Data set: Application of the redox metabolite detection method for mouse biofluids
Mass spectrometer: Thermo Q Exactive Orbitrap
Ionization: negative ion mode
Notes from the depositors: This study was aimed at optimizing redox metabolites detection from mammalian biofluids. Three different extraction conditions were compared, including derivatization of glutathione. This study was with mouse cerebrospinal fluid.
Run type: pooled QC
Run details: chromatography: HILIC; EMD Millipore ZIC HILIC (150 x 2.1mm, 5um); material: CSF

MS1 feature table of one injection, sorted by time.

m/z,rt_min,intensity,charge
128.983,7.84,4.1e4,-
229.987,7.86,1.7e5,-
260.993,7.86,1.4e5,-
394.938,7.86,1.1e5,-
350.976,7.86,9.4e4,-
275.979,7.86,7.4e4,-
273.976,7.86,7.1e4,-
303.975,7.86,6.8e4,-
586.993,7.86,6.6e4,-
394.987,7.86,6.4e4,-
261.980,7.86,4.1e4,-
363.038,7.86,5.5e5,-
136.033,7.86,4.5e5,-
381.049,7.86,1.6e5,-
362.042,7.86,1.2e5,-
277.037,7.86,6.7e4,-
380.065,7.86,6.5e4,-
359.048,7.86,4.2e4,-
398.967,7.86,3.8e4,-
406.965,7.86,3.8e4,-
343.967,7.86,3.6e4,-
109.041,7.86,3.5e4,-
222.981,7.88,1.0e5,-
406.998,7.88,5.7e4,-
99.009,7.89,6.3e5,-
349.039,7.89,5.7e5,1
111.009,7.89,5.5e5,-
208.986,7.89,5.2e5,-
226.012,7.89,2.9e5,-
337.059,7.89,2.5e5,1
132.868,7.89,2.2e5,-
197.808,7.89,1.9e5,-
210.983,7.89,1.7e5,-
331.054,7.89,1.6e5,-
213.982,7.89,1.3e5,-
266.999,7.89,1.2e5,-
369.013,7.89,1.1e5,-
163.017,7.89,8.7e4,-
317.032,7.89,7.4e4,-
351.074,7.89,7.2e4,-
